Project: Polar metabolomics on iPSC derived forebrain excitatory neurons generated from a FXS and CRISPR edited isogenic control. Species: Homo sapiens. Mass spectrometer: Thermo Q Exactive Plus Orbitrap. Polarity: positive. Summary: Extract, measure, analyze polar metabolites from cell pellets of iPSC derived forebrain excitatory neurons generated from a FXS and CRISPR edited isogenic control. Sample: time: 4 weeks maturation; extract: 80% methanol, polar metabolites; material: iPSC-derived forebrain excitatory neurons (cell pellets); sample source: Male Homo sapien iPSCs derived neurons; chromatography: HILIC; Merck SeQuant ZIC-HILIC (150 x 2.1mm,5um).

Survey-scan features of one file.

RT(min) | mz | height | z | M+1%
2.51 | 239.139 | 1.0e6 | - | -
2.51 | 220.097 | 7.7e5 | - | -
2.51 | 189.094 | 5.3e5 | - | -
2.54 | 104.107 | 1.4e7 | - | -
2.56 | 195.123 | 2.3e6 | 1 | 8
2.63 | 114.092 | 1.6e7 | 1 | 7
2.66 | 116.071 | 8.1e5 | - | -
2.68 | 400.101 | 9.2e6 | 1 | 14
2.70 | 181.026 | 9.7e5 | - | -
2.78 | 104.107 | 1.5e7 | 1 | 0
2.78 | 86.097 | 7.2e6 | - | -
2.80 | 118.086 | 1.1e7 | - | -
2.80 | 105.111 | 8.8e5 | 1 | 6
2.80 | 90.092 | 8.1e5 | - | -
2.83 | 338.146 | 1.4e6 | 1 | 15
2.90 | 151.096 | 1.1e6 | 1 | 6
2.90 | 332.331 | 7.8e5 | 1 | 27
2.97 | 73.077 | 9.0e5 | - | -
3.02 | 104.107 | 1.2e7 | - | -
3.04 | 224.114 | 7.7e6 | 1 | 9
3.04 | 154.072 | 9.9e5 | 1 | 7
3.14 | 97.076 | 6.9e5 | - | -
3.16 | 202.180 | 1.5e6 | 1 | 12
3.24 | 104.107 | 1.4e7 | 1 | 0
3.24 | 120.102 | 5.6e5 | - | -
3.28 | 86.097 | 6.7e6 | - | -
3.28 | 73.077 | 1.0e6 | - | -
3.31 | 123.055 | 8.1e6 | 1 | 6
3.31 | 130.159 | 9.5e5 | - | -
3.36 | 95.061 | 5.4e5 | - | -
3.40 | 216.123 | 1.0e6 | 1 | 10
3.40 | 167.093 | 5.7e5 | - | -
3.52 | 178.123 | 2.3e7 | 1 | 12
3.52 | 74.097 | 4.1e6 | - | -
3.52 | 72.081 | 5.2e5 | - | -
3.60 | 246.170 | 5.6e6 | 1 | 13
3.69 | 121.040 | 7.0e5 | - | -
3.74 | 104.107 | 1.3e7 | - | -
3.74 | 152.071 | 1.3e6 | - | -
3.77 | 86.097 | 5.4e6 | - | -
3.77 | 102.092 | 8.9e5 | - | -
3.77 | 97.076 | 8.6e5 | - | -
3.77 | 116.071 | 7.5e5 | - | -
3.81 | 73.077 | 1.1e6 | 1 | 5
3.86 | 170.081 | 1.6e7 | 1 | 9
3.86 | 74.097 | 4.0e6 | - | -
3.86 | 152.071 | 2.7e6 | 1 | 8
3.89 | 157.170 | 5.5e5 | - | -
3.91 | 104.107 | 1.2e7 | - | -
3.91 | 74.097 | 4.7e6 | - | -
3.91 | 73.077 | 1.3e6 | 1 | 4
3.91 | 98.072 | 1.2e6 | - | -
3.91 | 95.061 | 6.4e5 | - | -
3.94 | 226.118 | 1.2e6 | 1 | 12
3.98 | 150.055 | 8.2e5 | 1 | 10
3.98 | 168.066 | 7.2e5 | 1 | 10
4.03 | 120.102 | 7.3e5 | 1 | 8
4.08 | 150.113 | 2.3e6 | 1 | 7
4.08 | 284.207 | 6.4e5 | - | -
4.10 | 232.154 | 2.1e7 | 1 | 12
4.10 | 95.061 | 5.6e5 | - | -
4.13 | 128.954 | 5.7e5 | - | -
4.20 | 144.102 | 8.4e5 | - | -
4.23 | 73.077 | 1.1e6 | - | -
4.23 | 90.092 | 9.3e5 | - | -
4.23 | 95.061 | 6.8e5 | - | -
4.32 | 95.061 | 5.8e5 | - | -
4.35 | 98.072 | 1.3e6 | - | -
4.35 | 73.077 | 1.1e6 | - | -
4.42 | 222.116 | 6.8e5 | - | -
4.44 | 86.097 | 3.7e6 | - | -
4.49 | 90.092 | 9.9e5 | 1 | 6
4.49 | 72.081 | 6.0e5 | - | -
4.49 | 95.061 | 5.6e5 | - | -
4.51 | 74.097 | 4.8e6 | - | -
4.51 | 116.071 | 2.2e6 | - | -
4.51 | 73.077 | 1.2e6 | - | -
4.51 | 97.076 | 9.1e5 | - | -
4.51 | 120.102 | 6.7e5 | - | -
4.54 | 200.092 | 2.7e7 | 1 | 10
4.59 | 220.118 | 2.5e7 | 1 | 10
4.59 | 242.100 | 2.9e6 | 1 | 9
4.64 | 120.102 | 6.3e5 | - | -
4.66 | 202.107 | 1.7e6 | 1 | 10
4.68 | 137.046 | 5.3e5 | - | -
4.71 | 104.107 | 1.0e7 | - | -
4.71 | 210.134 | 6.7e5 | - | -
4.71 | 245.095 | 6.3e5 | - | -
4.73 | 97.076 | 8.6e5 | - | -
4.73 | 212.103 | 5.5e5 | - | -
4.76 | 114.066 | 2.1e7 | 1 | 4
4.76 | 112.087 | 8.8e5 | - | -
4.76 | 137.046 | 6.0e5 | 1 | 9
4.78 | 74.097 | 4.9e6 | - | -
4.78 | 136.048 | 6.2e5 | - | -
4.80 | 118.065 | 8.7e5 | - | -
4.85 | 72.081 | 5.7e5 | - | -
4.88 | 218.139 | 7.7e6 | 1 | 12
4.88 | 74.097 | 5.2e6 | - | -
4.88 | 144.081 | 1.5e6 | - | -
4.90 | 121.084 | 7.4e6 | - | -
4.92 | 118.065 | 3.9e6 | - | -
4.92 | 171.113 | 3.7e6 | - | -
4.95 | 144.081 | 2.6e6 | 1 | 10
4.97 | 166.086 | 1.4e8 | 1 | 10
4.97 | 120.081 | 1.4e8 | 1 | 9
4.97 | 131.049 | 1.5e6 | 1 | 13
4.97 | 190.086 | 1.4e6 | 1 | 12
4.97 | 107.049 | 1.1e6 | 1 | 8
4.97 | 91.055 | 9.8e5 | - | -
4.97 | 167.083 | 6.7e5 | - | -
4.97 | 121.078 | 5.9e5 | - | -
5.00 | 103.055 | 9.7e6 | 1 | 7
5.00 | 118.065 | 4.4e6 | 1 | 8
5.00 | 88.076 | 3.0e6 | - | -
5.00 | 149.060 | 2.0e6 | 1 | 9
5.00 | 210.050 | 1.3e6 | 1 | 12
5.02 | 120.076 | 9.9e5 | - | -
5.02 | 166.079 | 9.3e5 | - | -
5.02 | 166.092 | 7.7e5 | - | -
5.02 | 120.085 | 7.7e5 | - | -
5.07 | 88.076 | 4.2e6 | 1 | 5
5.07 | 194.085 | 1.0e6 | 1 | 10
5.14 | 234.077 | 4.4e6 | - | -
5.14 | 250.051 | 1.7e6 | 1 | 9
5.14 | 208.064 | 6.5e5 | 1 | 10
5.21 | 98.072 | 1.1e6 | - | -
5.24 | 74.097 | 4.5e6 | - | -
5.24 | 73.077 | 9.3e5 | - | -
5.24 | 112.087 | 8.1e5 | - | -
5.24 | 95.061 | 6.8e5 | - | -
5.26 | 137.046 | 1.6e6 | 1 | 6
5.26 | 250.080 | 5.4e5 | 1 | 11
5.28 | 112.051 | 3.8e6 | 1 | 4
5.31 | 104.107 | 8.5e6 | - | -
5.33 | 90.092 | 1.2e6 | - | -
5.33 | 72.081 | 1.1e6 | 1 | 5
5.33 | 130.159 | 9.3e5 | - | -
5.36 | 74.097 | 4.9e6 | - | -
5.41 | 136.062 | 1.6e6 | - | -
5.43 | 104.071 | 1.0e6 | - | -
5.45 | 174.076 | 9.7e5 | 1 | 8
5.48 | 144.982 | 6.0e5 | - | -
5.48 | 124.087 | 5.9e5 | - | -
5.53 | 283.070 | 5.4e5 | - | -
5.55 | 327.206 | 5.9e5 | 1 | 14
5.57 | 118.086 | 1.7e7 | - | -
5.57 | 98.072 | 9.1e5 | - | -
5.57 | 73.077 | 8.7e5 | - | -
5.57 | 97.076 | 7.7e5 | - | -
5.57 | 124.087 | 7.1e5 | - | -
5.60 | 156.077 | 5.3e6 | - | -
5.60 | 95.061 | 1.2e6 | - | -
5.62 | 198.087 | 2.3e8 | 1 | 9
5.62 | 110.072 | 1.7e7 | 1 | 5
5.62 | 74.097 | 4.6e6 | - | -
5.62 | 83.061 | 1.3e6 | - | -
5.62 | 450.193 | 1.2e6 | 1 | 20
5.62 | 76.076 | 5.1e5 | - | -
5.65 | 86.097 | 2.6e7 | 1 | 3
5.65 | 436.186 | 4.6e6 | 1 | 16
5.65 | 152.082 | 3.4e6 | 1 | 9
5.65 | 199.084 | 2.2e6 | - | -
5.65 | 284.163 | 8.3e5 | - | -
5.67 | 180.077 | 3.5e6 | 1 | 9
5.67 | 93.045 | 7.4e5 | - | -
5.69 | 204.123 | 2.4e7 | 1 | 10
5.69 | 104.107 | 8.2e6 | - | -
5.69 | 277.062 | 3.0e6 | 1 | 9
5.69 | 198.080 | 1.2e6 | 1 | 10
5.69 | 239.090 | 1.2e6 | - | -
5.72 | 477.204 | 4.1e7 | 1 | 17
5.72 | 240.104 | 2.2e6 | - | -
5.74 | 239.106 | 4.2e8 | 1 | 8
5.74 | 86.097 | 6.5e7 | 1 | 5
5.74 | 133.105 | 6.3e6 | - | -
5.74 | 715.303 | 1.5e6 | 1 | 37
5.74 | 533.124 | 7.1e5 | - | -
5.76 | 480.203 | 7.0e5 | - | -
5.79 | 370.200 | 6.0e6 | 1 | 15
5.79 | 150.058 | 1.2e6 | - | -
5.79 | 132.097 | 6.9e5 | - | -
5.81 | 239.096 | 2.3e6 | - | -
5.81 | 144.102 | 6.9e5 | - | -
5.83 | 132.102 | 1.1e8 | 1 | 7
5.83 | 86.097 | 7.3e7 | 1 | 6
5.83 | 130.159 | 1.5e6 | - | -
5.83 | 239.086 | 5.2e5 | - | -
5.86 | 975.383 | 6.2e5 | 1 | 43
5.86 | 239.072 | 5.4e5 | - | -
5.88 | 74.097 | 4.2e6 | - | -
5.88 | 133.032 | 3.1e6 | - | -
5.88 | 737.285 | 2.6e6 | 1 | 30
5.88 | 132.106 | 7.1e5 | - | -
5.91 | 499.187 | 3.9e6 | 1 | 20
5.91 | 204.087 | 7.1e5 | 1 | 17
5.93 | 104.053 | 1.2e6 | - | -
5.93 | 206.100 | 9.0e5 | - | -
5.95 | 150.058 | 9.3e6 | 1 | 6
5.95 | 133.032 | 3.7e6 | 1 | 5
